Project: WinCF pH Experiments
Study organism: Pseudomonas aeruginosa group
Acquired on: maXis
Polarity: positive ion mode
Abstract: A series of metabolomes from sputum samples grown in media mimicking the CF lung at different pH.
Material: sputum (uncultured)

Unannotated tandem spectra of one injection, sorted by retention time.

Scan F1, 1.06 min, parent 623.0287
175.038  140,
285.945  128,
290.007  164,
291.997  121,
327.092  150,
329.953  116,
331.999  118,
335.256  164,
353.963  143,
393.984  114,
410.842  111,
415.509  150,
416.052  116,
425.204  126,
432.933  147,
443.209  140,
456.765  150,
493.726  135,
500.049  126,
540.004  167,
560.524  133,
623.031  1000

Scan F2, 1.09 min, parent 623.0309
181.950  268,
280.959  366,
284.173  341,
311.104  366,
350.996  286,
366.039  280,
393.964  360,
413.975  341,
415.971  311,
473.903  299,
478.010  323,
492.803  317,
504.727  286,
511.030  311,
540.006  958,
541.002  348,
569.715  317,
594.610  317,
596.755  348,
605.312  323,
620.840  305,
623.032  1000

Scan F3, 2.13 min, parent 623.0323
170.965  222,
232.919  206,
244.133  272,
248.977  239,
307.166  278,
328.878  244,
369.191  206,
394.999  283,
416.953  239,
438.968  244,
456.018  406,
468.106  228,
475.979  311,
477.970  261,
502.778  278,
530.220  283,
540.009  867,
540.998  244,
565.600  289,
602.054  267,
621.232  244,
623.035  1000

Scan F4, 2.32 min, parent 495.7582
50.042  132,
126.058  114,
127.088  638,
128.090  244,
155.080  1000,
156.080  122,
167.116  128,
224.141  302,
227.103  120,
240.124  120,
252.135  486,
253.137  103,
337.203  112,
343.186  116,
349.189  109,
354.959  101,
362.193  103,
362.995  118,
370.188  112,
418.719  407,
419.228  196,
419.718  126

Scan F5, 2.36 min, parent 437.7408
110.071  87,
126.057  92,
127.086  1000,
155.080  962,
156.080  125,
167.120  105,
195.107  130,
238.009  86,
244.128  121,
245.061  110,
252.132  234,
253.138  151,
283.174  148,
284.180  82,
293.164  86,
312.178  151,
312.675  182,
315.113  92,
349.192  87,
360.698  156,
380.225  255,
407.914  92

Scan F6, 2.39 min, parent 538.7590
88.931  152,
115.084  162,
127.066  113,
127.083  239,
147.075  111,
155.080  361,
180.102  137,
244.126  1000,
244.291  105,
246.193  128,
280.153  126,
310.992  128,
331.160  109,
343.156  120,
355.159  107,
359.063  115,
432.217  128,
438.880  137,
449.424  115,
477.244  137,
480.229  179,
528.691  177

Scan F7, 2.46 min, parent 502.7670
110.073  66,
127.084  107,
147.073  163,
155.080  132,
181.088  65,
186.092  99,
212.138  93,
240.143  64,
244.128  258,
254.155  65,
277.157  150,
331.186  66,
341.180  1000,
342.185  154,
343.189  117,
371.157  76,
381.209  189,
412.852  64,
424.742  82,
463.233  69,
486.238  92,
496.270  83

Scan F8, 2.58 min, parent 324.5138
98.060  160,
110.071  187,
126.052  129,
127.087  632,
129.101  594,
130.051  255,
130.106  166,
141.061  163,
147.077  332,
155.081  853,
161.105  152,
167.116  158,
186.122  350,
187.129  144,
195.112  203,
224.135  124,
227.101  182,
244.128  1000,
246.136  127,
252.132  514,
254.154  139,
283.173  280

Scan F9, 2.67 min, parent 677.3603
126.053  135,
127.086  478,
139.085  85,
155.081  1000,
156.082  195,
157.097  230,
185.092  194,
186.092  131,
221.037  89,
224.136  84,
244.124  91,
252.134  586,
253.131  113,
305.183  88,
311.122  82,
349.185  141,
350.222  92,
401.760  92,
507.271  91,
510.024  91,
554.311  88,
599.059  89

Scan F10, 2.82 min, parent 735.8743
87.931  137,
127.088  258,
155.080  579,
185.097  105,
226.125  113,
244.128  1000,
245.130  148,
245.156  108,
252.131  219,
283.876  110,
297.163  120,
331.159  334,
332.161  101,
349.180  137,
418.904  118,
421.234  110,
464.239  106,
496.261  105,
585.307  103,
601.646  101,
604.794  103,
694.713  110

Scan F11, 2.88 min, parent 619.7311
127.053  695,
130.050  610,
258.105  621,
283.130  642,
311.171  989,
339.161  1000,
340.166  684,
346.139  926,
346.701  705,
362.190  737,
372.188  737,
408.200  905,
417.717  642,
436.189  748,
443.114  821,
444.202  853,
449.197  748,
453.209  663,
454.140  926,
497.222  726,
571.231  705,
602.616  769

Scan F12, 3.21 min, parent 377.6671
184.031  370,
201.048  434,
220.142  416,
250.116  474,
267.108  422,
271.111  462,
295.135  769,
297.132  410,
298.092  491,
298.140  439,
304.137  1000,
304.166  410,
310.138  370,
310.176  416,
319.139  861,
327.678  451,
339.656  382,
342.145  399,
353.656  410,
360.161  566,
368.664  613,
369.159  665

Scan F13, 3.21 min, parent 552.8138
91.990  86,
132.096  91,
214.900  93,
242.204  88,
258.990  100,
267.149  88,
270.190  110,
279.134  1000,
280.135  222,
280.170  110,
329.696  117,
330.202  167,
363.200  91,
368.660  98,
378.732  102,
413.747  158,
418.200  86,
453.191  114,
458.215  91,
462.283  86,
486.277  89,
509.993  100

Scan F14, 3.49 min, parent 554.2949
120.081  389,
120.106  168,
126.054  171,
136.075  168,
195.112  191,
219.146  460,
244.140  426,
247.142  166,
260.155  168,
279.131  671,
280.138  297,
292.165  1000,
318.686  178,
361.266  176,
376.183  560,
377.184  233,
389.214  465,
431.226  265,
458.275  319,
486.271  252,
487.270  265,
528.198  178

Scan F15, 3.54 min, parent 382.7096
127.086  101,
127.113  83,
133.085  81,
142.085  180,
169.093  126,
173.126  73,
183.150  108,
185.163  77,
187.107  1000,
188.113  195,
195.073  73,
211.144  190,
216.094  78,
224.919  77,
240.078  78,
283.045  75,
286.174  78,
302.684  96,
310.210  133,
316.190  78,
323.170  97,
350.210  109

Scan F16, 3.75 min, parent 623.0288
136.073  425,
153.070  347,
155.081  329,
165.023  365,
183.105  365,
219.140  377,
241.166  329,
255.098  371,
269.164  323,
314.154  401,
325.185  425,
331.959  431,
351.681  383,
406.863  473,
430.203  437,
477.990  431,
491.127  329,
540.004  731,
541.008  467,
558.026  569,
620.458  473,
623.028  1000

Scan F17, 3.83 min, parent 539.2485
111.093  136,
126.060  140,
135.002  126,
203.101  119,
218.141  115,
225.928  152,
227.085  121,
229.154  140,
231.109  164,
240.136  117,
245.123  221,
248.008  134,
249.120  462,
249.153  125,
263.138  1000,
263.984  117,
264.137  221,
273.710  126,
304.173  117,
318.177  121,
438.759  138,
513.279  115

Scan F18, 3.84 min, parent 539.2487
110.067  80,
120.078  116,
121.086  80,
132.984  85,
166.086  155,
182.081  86,
186.135  100,
207.165  82,
217.133  92,
249.122  195,
249.157  94,
250.122  125,
258.091  90,
263.138  1000,
264.020  82,
264.141  255,
265.143  138,
292.116  82,
301.192  97,
346.094  100,
453.098  113,
462.762  87

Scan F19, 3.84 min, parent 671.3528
116.088  146,
211.140  134,
212.141  157,
226.116  155,
229.157  148,
233.158  120,
263.136  1000,
263.165  175,
264.141  141,
295.177  173,
368.206  116,
372.924  173,
394.201  123,
434.953  120,
440.184  127,
485.002  148,
494.786  130,
532.271  120,
538.245  130,
585.297  150,
586.300  118,
622.792  150

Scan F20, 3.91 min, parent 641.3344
98.060  180,
102.052  174,
122.059  171,
155.084  156,
190.085  165,
226.119  399,
246.133  156,
263.139  1000,
265.135  336,
302.145  231,
314.165  156,
338.207  156,
376.715  165,
391.189  156,
397.706  156,
454.253  174,
473.233  174,
513.239  162,
518.222  192,
537.282  168,
585.298  406,
625.385  156

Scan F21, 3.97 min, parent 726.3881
126.053  96,
136.080  114,
149.020  119,
173.088  168,
182.089  114,
211.140  97,
230.110  116,
263.138  1000,
264.138  178,
265.142  102,
302.680  114,
308.225  117,
371.061  94,
382.213  107,
558.307  92,
572.346  96,
586.793  111,
628.355  97,
632.723  106,
650.344  91,
669.827  119,
701.892  96

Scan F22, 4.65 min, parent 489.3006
115.039  323,
134.068  204,
136.080  226,
166.057  194,
203.051  219,
214.109  244,
223.042  247,
229.154  197,
277.141  280,
291.223  269,
294.977  197,
338.994  186,
395.251  258,
403.247  201,
410.178  186,
413.257  226,
413.353  244,
424.283  255,
470.281  251,
471.291  290,
487.154  305,
489.302  1000

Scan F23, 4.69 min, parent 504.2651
120.088  185,
129.057  130,
129.111  112,
147.076  118,
154.871  104,
188.095  108,
196.204  96,
209.123  96,
279.186  90,
305.669  96,
319.227  122,
320.190  90,
337.252  92,
346.168  96,
365.043  100,
380.904  94,
399.694  133,
442.280  98,
467.340  126,
486.246  104,
488.301  169,
504.262  1000

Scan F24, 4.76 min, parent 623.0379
126.058  367,
143.140  300,
173.084  283,
201.124  328,
244.126  322,
251.205  289,
276.149  283,
294.854  283,
313.000  289,
343.227  311,
352.932  328,
366.138  378,
371.241  283,
427.154  383,
428.025  278,
432.086  283,
437.196  300,
442.979  333,
488.876  300,
540.009  1000,
543.127  289,
623.034  983

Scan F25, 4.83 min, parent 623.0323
127.086  325,
135.001  356,
189.084  444,
258.098  412,
263.161  412,
264.925  338,
281.016  444,
282.998  350,
375.292  331,
393.970  481,
429.087  331,
430.257  406,
438.197  331,
445.027  400,
489.108  331,
490.238  375,
540.007  713,
547.117  356,
553.272  387,
558.020  731,
558.056  400,
623.031  1000

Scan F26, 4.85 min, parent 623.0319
103.123  386,
187.056  379,
240.842  393,
269.934  393,
285.136  386,
295.254  529,
300.902  379,
331.952  386,
343.912  450,
348.929  464,
349.965  443,
393.968  393,
416.956  443,
429.050  471,
436.128  529,
437.192  443,
445.212  393,
453.039  521,
476.933  393,
525.775  464,
540.010  800,
623.035  1000

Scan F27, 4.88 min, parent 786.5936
110.970  76,
167.039  68,
184.071  1000,
185.073  75,
200.102  62,
207.998  61,
238.853  61,
296.810  59,
301.147  75,
301.330  63,
337.265  72,
338.288  91,
339.291  79,
438.938  61,
454.169  58,
528.925  68,
552.791  74,
605.544  169,
606.569  87,
634.860  62,
641.887  59,
643.595  61

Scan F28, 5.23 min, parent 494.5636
104.108  150,
125.000  129,
129.097  123,
136.073  86,
143.032  103,
184.072  212,
210.976  94,
236.912  119,
258.104  105,
279.026  111,
285.132  123,
288.897  107,
311.262  119,
318.893  94,
358.009  92,
368.904  92,
369.019  99,
437.195  123,
438.214  111,
466.949  107,
485.842  113,
494.561  1000

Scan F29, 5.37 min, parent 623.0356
110.069  320,
120.080  366,
146.091  419,
164.925  331,
184.080  331,
234.137  337,
239.081  366,
240.099  349,
309.948  366,
312.898  331,
331.960  320,
333.268  331,
340.991  302,
379.072  308,
390.936  343,
414.007  326,
437.197  384,
489.064  343,
514.297  314,
540.005  802,
602.020  337,
623.030  1000

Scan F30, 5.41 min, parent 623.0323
186.089  244,
261.144  227,
275.987  320,
279.282  302,
283.226  218,
340.247  249,
345.118  231,
409.715  267,
430.138  218,
437.196  258,
438.200  271,
447.244  213,
462.258  253,
495.242  213,
499.774  293,
505.196  302,
540.005  1000,
540.619  253,
603.128  240,
616.084  222,
619.776  222,
623.031  644

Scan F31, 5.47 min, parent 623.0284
109.099  229,
127.064  314,
130.052  237,
155.022  258,
310.057  229,
310.267  250,
324.108  250,
338.317  318,
357.141  458,
364.941  246,
400.935  254,
431.193  233,
437.188  686,
438.208  241,
463.742  250,
476.009  258,
477.985  301,
478.034  246,
532.726  233,
540.009  538,
575.146  241,
623.030  1000

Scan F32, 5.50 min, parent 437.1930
91.055  149,
119.082  132,
130.089  105,
133.085  107,
136.075  114,
164.929  111,
186.190  149,
197.971  98,
221.034  105,
231.247  102,
249.089  105,
251.158  96,
266.283  174,
290.014  107,
297.996  103,
299.253  178,
303.125  100,
304.119  114,
361.252  118,
371.218  114,
435.311  111,
437.193  1000

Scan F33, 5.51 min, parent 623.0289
136.075  240,
138.907  332,
180.890  210,
210.119  328,
269.125  227,
282.277  262,
289.070  218,
319.252  266,
325.129  218,
331.138  293,
335.182  363,
365.359  214,
382.937  306,
408.915  214,
409.176  734,
428.754  227,
437.191  253,
498.508  314,
499.130  236,
540.007  625,
542.011  218,
623.033  1000

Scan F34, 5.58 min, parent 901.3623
127.039  65,
127.062  60,
129.106  56,
159.138  56,
317.188  72,
351.082  68,
354.012  58,
372.909  67,
372.940  70,
415.204  125,
437.190  404,
438.195  168,
454.186  56,
487.084  66,
487.160  1000,
487.217  83,
488.162  242,
489.168  72,
617.126  56,
627.639  81,
628.551  83,
675.266  68

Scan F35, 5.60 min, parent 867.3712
453.168  1000,
454.170  303,
455.171  142

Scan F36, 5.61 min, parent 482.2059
117.010  193,
119.088  177,
147.017  134,
165.032  97,
175.015  333,
181.027  192,
227.043  147,
313.117  200,
321.025  136,
331.129  1000,
332.131  153,
339.288  189,
369.180  165,
377.092  502,
378.095  143,
387.193  291,
388.193  97,
409.116  109,
410.124  97,
433.155  439,
435.157  97,
465.174  123

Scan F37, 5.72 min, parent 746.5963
93.995  81,
95.983  87,
124.995  164,
131.079  101,
149.054  81,
165.867  87,
175.075  104,
184.072  1000,
185.070  80,
215.131  87,
308.291  135,
333.240  84,
337.203  87,
361.273  103,
437.299  113,
438.193  119,
443.816  96,
544.898  83,
605.555  182,
605.640  81,
606.556  174,
743.527  84

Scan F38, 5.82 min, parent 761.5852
98.918  91,
125.002  75,
129.102  75,
132.988  82,
161.117  88,
164.006  109,
167.047  88,
183.851  82,
184.072  1000,
227.175  74,
265.178  82,
306.848  71,
347.174  75,
348.227  128,
408.875  74,
437.192  352,
483.239  85,
510.949  78,
512.320  74,
547.136  82,
591.150  80,
599.740  80

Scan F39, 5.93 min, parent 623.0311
155.079  652,
177.998  652,
189.092  576,
200.065  554,
289.215  554,
298.102  674,
307.266  565,
319.220  533,
365.264  565,
371.164  565,
437.191  696,
438.185  1000,
443.245  576,
445.342  619,
452.810  642,
459.292  870,
467.972  522,
476.455  533,
477.980  565,
524.263  587,
540.001  989,
559.019  729

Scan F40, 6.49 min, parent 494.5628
119.086  130,
132.988  156,
133.087  142,
184.069  110,
239.231  110,
242.288  133,
246.127  128,
292.925  146,
299.249  124,
300.950  126,
303.168  119,
310.371  188,
319.106  112,
321.269  108,
353.888  110,
362.272  126,
377.201  133,
386.910  158,
413.182  110,
437.178  119,
492.393  119,
494.560  1000

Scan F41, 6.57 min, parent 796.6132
133.107  69,
135.177  83,
184.072  1000,
185.084  104,
186.075  78,
223.981  83,
230.157  79,
283.018  69,
334.329  76,
338.756  86,
339.293  98,
349.274  72,
351.331  70,
367.139  77,
389.303  76,
397.278  79,
402.269  79,
423.157  72,
471.166  190,
508.378  72,
580.919  72,
607.543  73

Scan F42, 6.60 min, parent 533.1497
164.919  131,
175.159  186,
189.106  146,
195.008  134,
235.017  138,
248.212  136,
302.145  117,
310.109  129,
321.223  146,
343.212  138,
355.097  117,
390.304  119,
392.175  157,
416.308  153,
420.251  126,
461.307  122,
471.165  117,
471.285  134,
471.315  146,
491.348  126,
531.391  308,
533.150  1000

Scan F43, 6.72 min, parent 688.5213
131.070  101,
133.085  476,
149.025  109,
175.101  105,
177.111  419,
184.072  1000,
185.074  107,
197.191  101,
267.169  127,
273.164  120,
293.226  116,
309.188  193,
325.204  101,
349.282  152,
361.190  112,
389.260  105,
416.012  105,
418.257  122,
419.182  200,
430.855  110,
439.135  105,
503.314  144

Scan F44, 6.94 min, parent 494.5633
89.031  76,
133.083  118,
135.115  91,
140.064  83,
155.012  78,
184.077  113,
195.124  91,
239.084  84,
242.287  89,
257.156  124,
270.312  86,
296.211  79,
313.215  105,
320.330  130,
321.326  91,
361.074  84,
394.936  84,
408.931  102,
425.319  83,
429.696  86,
449.361  100,
494.563  1000

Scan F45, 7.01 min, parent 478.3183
109.110  134,
121.097  124,
129.086  113,
133.089  129,
140.032  138,
170.118  175,
175.114  147,
180.954  161,
226.032  136,
246.227  131,
281.209  134,
298.281  111,
308.340  136,
321.134  122,
331.203  129,
334.191  117,
337.267  127,
338.216  120,
339.283  141,
387.247  111,
409.381  117,
478.323  1000

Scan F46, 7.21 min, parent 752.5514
104.106  50,
107.087  59,
121.105  46,
124.998  61,
146.984  65,
164.006  55,
164.993  43,
184.073  1000,
185.077  195,
186.077  54,
202.168  44,
203.176  138,
361.273  316,
362.277  107,
363.289  73,
364.255  49,
387.287  96,
388.291  93,
390.275  131,
418.315  53,
611.542  51,
612.547  84

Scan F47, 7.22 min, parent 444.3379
91.902  79,
123.080  86,
135.004  97,
136.932  79,
144.076  93,
184.066  76,
196.962  72,
238.166  70,
264.081  68,
264.266  95,
268.320  107,
295.202  78,
297.272  88,
316.166  92,
331.211  68,
332.206  76,
339.854  74,
343.171  70,
344.196  86,
393.953  82,
441.503  90,
444.337  1000

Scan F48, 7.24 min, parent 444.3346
109.099  126,
110.069  122,
153.053  100,
175.151  122,
177.113  93,
179.969  137,
203.054  111,
215.142  100,
259.271  97,
261.117  93,
264.256  119,
270.133  115,
276.129  124,
295.971  117,
314.302  97,
323.228  97,
333.239  113,
379.261  119,
404.313  122,
406.206  122,
420.258  106,
444.337  1000

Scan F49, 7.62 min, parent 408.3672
107.073  118,
108.072  122,
125.002  131,
125.106  122,
133.086  303,
135.119  126,
145.106  146,
161.094  126,
184.072  1000,
185.080  113,
195.092  118,
195.124  248,
201.079  131,
207.136  118,
249.117  135,
259.277  109,
262.246  113,
264.269  373,
265.276  142,
301.175  144,
339.216  131,
349.214  115

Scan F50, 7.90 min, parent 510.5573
140.074  93,
140.152  88,
177.111  102,
182.092  68,
225.931  84,
240.885  93,
254.289  96,
258.277  107,
264.278  67,
273.013  72,
282.313  166,
283.320  74,
286.309  65,
287.211  116,
287.315  68,
307.214  84,
331.214  114,
435.256  124,
481.262  91,
492.555  91,
507.468  117,
510.562  1000

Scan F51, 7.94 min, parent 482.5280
98.906  196,
123.078  150,
169.168  143,
229.232  131,
247.236  122,
254.282  329,
255.286  246,
256.256  208,
257.271  122,
258.272  126,
267.123  181,
282.310  160,
287.309  157,
338.372  131,
339.268  174,
353.384  134,
422.410  138,
455.025  143,
464.514  124,
466.941  129,
480.513  692,
482.527  1000

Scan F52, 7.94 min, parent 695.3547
114.969  128,
132.098  95,
149.057  123,
184.072  1000,
184.112  144,
185.077  241,
185.160  97,
186.078  177,
297.163  107,
333.269  111,
337.275  104,
339.221  98,
339.294  98,
341.204  125,
342.402  98,
380.118  104,
581.238  220,
582.279  104,
583.241  169,
637.296  286,
656.289  104,
659.292  134

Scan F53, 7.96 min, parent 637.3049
93.080  80,
239.040  64,
254.997  58,
283.112  57,
292.232  57,
337.021  214,
338.022  78,
380.339  75,
393.088  235,
396.110  56,
433.190  64,
469.110  63,
525.175  310,
526.186  141,
526.313  59,
536.278  61,
580.674  59,
581.243  1000,
582.244  443,
582.535  58,
583.254  160,
637.309  139

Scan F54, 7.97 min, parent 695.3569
125.001  128,
184.071  921,
185.076  224,
186.076  117,
204.088  118,
313.276  115,
337.277  224,
389.225  115,
473.501  143,
487.935  124,
551.502  173,
581.243  846,
582.244  237,
582.315  111,
637.306  1000,
637.437  212,
638.305  492,
638.370  111,
639.301  141,
659.270  133,
659.309  137,
692.569  120

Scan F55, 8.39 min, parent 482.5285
109.099  101,
127.149  90,
133.098  83,
196.174  87,
224.886  113,
226.252  210,
231.261  99,
254.282  443,
258.281  169,
270.320  76,
282.318  186,
283.320  80,
299.360  96,
324.373  73,
338.208  85,
464.513  227,
465.511  173,
466.520  131,
479.737  74,
480.426  80,
480.514  762,
482.530  1000

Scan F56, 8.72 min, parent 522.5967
160.097  95,
160.142  106,
164.917  61,
180.882  131,
184.076  97,
194.111  68,
270.311  70,
282.271  95,
308.285  72,
343.286  97,
362.205  97,
363.216  106,
376.199  111,
465.529  82,
475.329  68,
478.533  85,
480.512  95,
482.961  63,
506.581  82,
517.174  72,
520.578  87,
522.597  1000

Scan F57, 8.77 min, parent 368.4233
110.065  61,
167.101  95,
184.169  57,
185.174  62,
191.085  69,
191.137  82,
194.077  59,
208.213  67,
256.303  67,
262.936  84,
268.278  86,
278.284  59,
280.250  78,
283.152  78,
289.077  59,
297.327  75,
334.347  72,
337.688  72,
351.332  76,
352.349  62,
353.373  91,
368.423  1000

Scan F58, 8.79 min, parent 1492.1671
184.073  439,
703.571  1000,
704.579  335,
706.567  239,
720.590  260,
726.545  140,
728.524  153,
729.495  143,
732.546  260,
744.588  231,
746.606  330,
746.702  166,
747.578  278,
747.749  148,
748.617  291,
757.231  166,
759.574  161,
760.591  169,
761.590  203,
770.598  148,
793.461  148,
1184.863  177

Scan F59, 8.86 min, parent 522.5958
101.075  68,
164.164  45,
175.159  75,
184.070  68,
224.025  52,
270.313  51,
271.311  49,
294.209  55,
298.308  49,
361.191  55,
371.245  64,
418.257  59,
459.339  85,
460.294  64,
482.510  71,
483.532  60,
487.171  61,
492.561  65,
507.565  76,
520.578  152,
520.623  79,
522.598  1000

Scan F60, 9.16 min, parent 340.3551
91.005  81,
107.049  76,
107.084  81,
111.083  77,
116.112  69,
125.002  94,
130.122  86,
133.100  79,
149.132  63,
153.920  68,
184.082  82,
185.076  65,
189.002  86,
198.052  72,
213.120  77,
240.228  62,
256.261  77,
266.143  72,
270.284  79,
284.295  120,
285.294  74,
340.353  1000

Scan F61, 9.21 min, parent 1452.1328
98.985  172,
184.075  126,
392.305  142,
585.004  151,
594.518  156,
703.574  1000,
704.579  320,
705.573  274,
706.548  223,
707.684  156,
718.577  180,
720.580  406,
721.599  134,
722.583  140,
725.548  223,
725.606  172,
745.578  132,
746.598  220,
747.619  126,
748.887  159,
768.647  121,
1382.603  142

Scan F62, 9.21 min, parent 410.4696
101.057  78,
125.001  93,
149.130  70,
152.150  83,
165.131  99,
174.121  68,
177.161  85,
184.073  64,
186.221  104,
188.096  76,
242.283  66,
264.262  70,
265.265  56,
284.291  75,
284.321  65,
309.336  66,
320.326  68,
334.696  59,
354.405  59,
370.399  52,
391.361  51,
410.471  1000

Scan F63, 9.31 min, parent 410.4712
98.005  23,
121.104  36,
124.993  27,
141.104  22,
155.952  25,
158.188  35,
184.071  64,
186.218  98,
187.225  25,
188.227  22,
200.198  32,
214.250  26,
238.252  26,
242.283  62,
270.307  69,
295.251  24,
347.231  26,
354.199  26,
380.389  29,
384.693  28,
397.258  27,
410.471  1000
